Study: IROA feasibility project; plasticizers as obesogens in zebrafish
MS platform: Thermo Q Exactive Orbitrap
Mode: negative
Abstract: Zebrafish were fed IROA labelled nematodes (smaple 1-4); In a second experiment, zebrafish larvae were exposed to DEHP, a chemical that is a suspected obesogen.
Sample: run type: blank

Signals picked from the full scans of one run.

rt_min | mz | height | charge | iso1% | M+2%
4.79 | 88.983 | 1.5e5 | - | - | -
4.82 | 72.992 | 1.2e5 | - | - | -
4.82 | 89.075 | 1.2e5 | - | - | -
4.82 | 88.899 | 9.2e4 | - | - | -
4.83 | 89.010 | 1.1e5 | - | - | -
4.83 | 88.901 | 9.2e4 | - | - | -
4.87 | 89.011 | 8.3e4 | - | - | -
4.89 | 72.992 | 1.2e5 | - | - | -
4.90 | 72.992 | 1.2e5 | - | - | -
4.93 | 220.939 | 1.7e5 | - | - | -
4.93 | 418.904 | 5.7e4 | - | - | -
4.95 | 88.983 | 1.6e5 | - | - | -
4.99 | 89.075 | 6.4e4 | - | - | -
5.01 | 72.992 | 1.2e5 | - | - | -
5.01 | 90.992 | 2.0e5 | - | - | -
5.02 | 89.076 | 5.0e4 | - | - | -
5.03 | 89.074 | 6.6e4 | - | - | -
5.04 | 88.899 | 6.6e4 | - | - | -
5.10 | 89.011 | 1.0e5 | - | - | -
5.10 | 88.899 | 8.6e4 | - | - | -
5.11 | 88.966 | 9.2e4 | - | - | -
5.11 | 89.075 | 1.1e5 | - | - | -
5.12 | 88.901 | 6.5e4 | - | - | -
5.14 | 89.075 | 7.5e4 | - | - | -
5.15 | 89.011 | 9.0e4 | - | - | -
5.18 | 89.011 | 8.9e4 | - | - | -
5.21 | 88.899 | 9.3e4 | - | - | -
5.23 | 88.983 | 1.6e5 | - | - | -
5.23 | 72.992 | 1.2e5 | - | - | -
5.23 | 117.986 | 6.1e4 | - | - | -
5.23 | 100.988 | 4.7e4 | - | - | -
5.24 | 89.991 | 5.4e5 | - | - | -
5.24 | 89.075 | 1.1e5 | - | - | -
5.24 | 88.899 | 8.4e4 | - | - | -
5.28 | 72.992 | 1.2e5 | - | - | -
5.31 | 72.992 | 1.1e5 | - | - | -
5.33 | 72.992 | 1.2e5 | - | - | -
5.35 | 72.992 | 1.2e5 | - | - | -
5.35 | 88.966 | 9.1e4 | - | - | -
5.36 | 89.011 | 9.1e4 | - | - | -
5.36 | 89.075 | 6.9e4 | - | - | -
5.37 | 88.901 | 7.0e4 | - | - | -
5.39 | 72.992 | 1.1e5 | - | - | -
5.42 | 88.987 | 2.6e7 | 1 | 2 | 1
5.42 | 116.983 | 1.7e6 | - | - | -
5.42 | 178.984 | 6.5e4 | - | - | -
5.43 | 72.992 | 1.2e5 | - | - | -
5.45 | 88.983 | 1.7e5 | - | - | -
5.46 | 89.075 | 8.9e4 | - | - | -
5.47 | 88.901 | 6.9e4 | - | - | -
5.47 | 134.994 | 6.3e4 | - | - | -
5.47 | 89.009 | 1.2e5 | - | - | -
5.49 | 89.075 | 9.0e4 | - | - | -
5.49 | 88.899 | 7.5e4 | - | - | -
5.50 | 88.901 | 6.4e4 | - | - | -
5.51 | 88.965 | 1.1e5 | - | - | -
5.54 | 89.076 | 5.2e4 | - | - | -
5.55 | 90.992 | 1.7e5 | - | - | -
5.59 | 88.966 | 1.0e5 | - | - | -
5.61 | 89.010 | 1.0e5 | - | - | -
5.61 | 89.075 | 7.5e4 | - | - | -
5.62 | 88.901 | 5.1e4 | - | - | -
5.69 | 89.010 | 1.0e5 | - | - | -
5.70 | 89.075 | 9.2e4 | - | - | -
5.70 | 88.899 | 7.7e4 | - | - | -
5.72 | 118.998 | 2.1e5 | 1 | 5 | -
5.75 | 89.075 | 6.2e4 | - | - | -
5.80 | 88.899 | 5.1e4 | - | - | -
5.80 | 89.011 | 6.7e4 | - | - | -
5.82 | 89.075 | 6.5e4 | - | - | -
5.89 | 88.899 | 6.2e4 | - | - | -
5.93 | 88.966 | 8.6e4 | - | - | -
5.95 | 89.075 | 6.1e4 | - | - | -
6.03 | 148.025 | 4.7e4 | - | - | -
6.04 | 100.004 | 5.4e5 | - | - | -
6.04 | 85.004 | 4.8e5 | - | - | -
6.04 | 88.967 | 6.1e4 | - | - | -
6.05 | 72.992 | 3.9e5 | - | - | -
6.05 | 88.899 | 4.6e4 | - | - | -
6.05 | 89.075 | 8.0e4 | - | - | -
6.05 | 83.024 | 1.2e5 | - | - | -
6.05 | 88.901 | 4.7e4 | - | - | -
6.10 | 92.025 | 6.3e4 | - | - | -
6.13 | 92.025 | 6.3e4 | - | - | -
6.14 | 92.007 | 5.2e4 | - | - | -
6.14 | 89.011 | 5.6e4 | - | - | -
6.20 | 89.075 | 4.8e4 | - | - | -
6.21 | 92.025 | 7.1e4 | - | - | -
6.22 | 83.024 | 1.7e5 | - | - | -
6.22 | 103.003 | 1.3e5 | - | - | -
6.24 | 92.025 | 7.3e4 | - | - | -
6.26 | 88.983 | 8.8e4 | - | - | -
6.26 | 118.015 | 6.6e4 | - | - | -
6.30 | 92.025 | 7.7e4 | - | - | -
6.33 | 130.014 | 1.5e5 | - | - | -
6.33 | 75.008 | 1.1e5 | - | - | -
6.33 | 99.019 | 6.0e4 | - | - | -
6.33 | 112.004 | 5.5e4 | - | - | -
6.34 | 92.025 | 8.1e4 | 1 | 5 | -
6.36 | 89.010 | 5.9e4 | - | - | -
6.38 | 92.025 | 8.8e4 | - | - | -
6.38 | 99.019 | 6.2e4 | - | - | -
6.39 | 89.075 | 4.8e4 | - | - | -
6.41 | 132.030 | 5.5e4 | - | - | -
6.44 | 87.008 | 5.8e4 | - | - | -
6.49 | 92.007 | 5.4e4 | - | - | -
6.51 | 99.019 | 7.0e4 | - | - | -
6.51 | 88.965 | 5.4e4 | - | - | -
6.52 | 92.025 | 8.8e4 | - | - | -
6.54 | 102.019 | 5.8e4 | - | - | -
6.55 | 84.008 | 2.6e5 | - | - | -
6.55 | 92.025 | 9.2e4 | 1 | 3 | -
6.59 | 92.025 | 9.1e4 | - | - | -
6.60 | 88.003 | 6.0e5 | - | - | -
6.60 | 99.019 | 7.4e4 | - | - | -
6.60 | 92.007 | 5.5e4 | - | - | -
6.64 | 92.007 | 5.4e4 | - | - | -
6.65 | 92.025 | 8.4e4 | - | - | -
6.66 | 198.936 | 6.1e4 | - | - | -
6.68 | 92.025 | 8.2e4 | - | - | -
6.68 | 99.019 | 8.0e4 | - | - | -
6.69 | 88.966 | 4.7e4 | - | - | -
6.73 | 92.025 | 8.9e4 | - | - | -
6.77 | 92.007 | 5.6e4 | 1 | 14 | -
6.78 | 99.019 | 8.0e4 | - | - | -
6.78 | 114.019 | 7.9e4 | - | - | -
6.81 | 92.025 | 8.7e4 | - | - | -
6.83 | 92.007 | 4.9e4 | - | - | -
6.85 | 98.024 | 8.4e4 | - | - | -
6.85 | 92.025 | 9.1e4 | - | - | -
6.85 | 99.020 | 8.1e4 | - | - | -
6.85 | 92.007 | 5.4e4 | - | - | -
6.85 | 137.036 | 4.9e4 | - | - | -
6.88 | 92.025 | 8.9e4 | - | - | -
6.92 | 83.024 | 4.6e5 | - | - | -
6.95 | 146.961 | 9.1e4 | - | - | -
6.96 | 92.007 | 5.3e4 | - | - | -
6.98 | 113.035 | 9.2e4 | - | - | -
6.99 | 92.007 | 5.7e4 | - | - | -
7.05 | 96.969 | 2.1e5 | - | - | -
7.05 | 125.036 | 8.2e4 | - | - | -
7.06 | 92.007 | 5.6e4 | - | - | -
7.06 | 152.047 | 7.2e4 | - | - | -
7.12 | 92.007 | 6.2e4 | - | - | -
7.13 | 141.030 | 9.1e4 | - | - | -
7.13 | 111.020 | 6.6e4 | - | - | -
7.13 | 92.007 | 5.5e4 | - | - | -
7.14 | 122.036 | 8.3e4 | - | - | -
7.14 | 107.025 | 6.1e4 | - | - | -
7.14 | 123.020 | 5.5e4 | - | - | -
7.14 | 116.035 | 5.0e4 | - | - | -
7.17 | 92.025 | 8.7e4 | - | - | -
7.20 | 92.025 | 7.9e4 | - | - | -
7.21 | 92.007 | 5.7e4 | - | - | -
7.25 | 91.003 | 2.3e6 | 1 | 2 | -
7.29 | 92.025 | 7.2e4 | - | - | -
7.30 | 109.041 | 7.0e4 | - | - | -
7.32 | 99.020 | 5.2e4 | - | - | -
7.35 | 92.007 | 5.4e4 | - | - | -
7.36 | 123.902 | 5.8e4 | - | - | -
7.38 | 134.866 | 2.2e5 | - | - | -
7.38 | 132.868 | 2.3e5 | - | - | -
7.38 | 136.863 | 7.8e4 | - | - | -
7.49 | 92.025 | 5.6e4 | - | - | -
7.49 | 92.007 | 5.0e4 | - | - | -
7.50 | 98.024 | 5.1e4 | - | - | -
7.52 | 92.007 | 4.6e4 | - | - | -
7.59 | 92.007 | 4.9e4 | - | - | -
7.63 | 92.007 | 4.8e4 | - | - | -
7.65 | 146.939 | 6.6e4 | - | - | -
7.74 | 92.007 | 4.8e4 | - | - | -
7.75 | 106.041 | 1.3e5 | - | - | -
7.75 | 72.992 | 6.1e4 | - | - | -
7.80 | 92.007 | 4.7e4 | - | - | -
8.15 | 165.019 | 7.9e4 | - | - | -
8.21 | 190.991 | 6.3e4 | 2 | 18 | -
8.58 | 173.081 | 1.6e5 | 1 | 9 | -
8.65 | 85.004 | 1.0e5 | - | - | -
8.66 | 88.004 | 6.8e4 | - | - | -
8.73 | 182.989 | 6.5e4 | 1 | 3 | -
8.73 | 361.223 | 5.6e4 | 1 | 23 | -
8.74 | 171.066 | 9.5e4 | - | - | -
8.92 | 85.004 | 8.7e4 | - | - | -
9.03 | 361.223 | 7.8e4 | 1 | 22 | -
9.22 | 174.956 | 1.6e6 | 1 | 3 | -
9.22 | 242.943 | 1.6e5 | - | - | -
9.22 | 164.927 | 1.0e5 | - | - | -
9.22 | 158.978 | 5.3e4 | - | - | -
9.22 | 85.004 | 7.1e4 | - | - | -
9.23 | 187.097 | 5.9e5 | 1 | 9 | 1
9.23 | 209.079 | 7.3e4 | 1 | 8 | -
9.24 | 83.024 | 8.0e4 | - | - | -
9.29 | 83.024 | 7.4e4 | - | - | -
9.45 | 182.989 | 2.4e5 | 1 | 4 | -
9.45 | 228.994 | 5.7e4 | 1 | 3 | -
9.54 | 88.988 | 9.5e4 | - | - | -
9.87 | 201.114 | 8.9e4 | 1 | 13 | -
9.88 | 85.004 | 5.5e4 | - | - | -
9.95 | 88.988 | 4.9e4 | - | - | -
10.21 | 85.004 | 5.2e4 | - | - | -
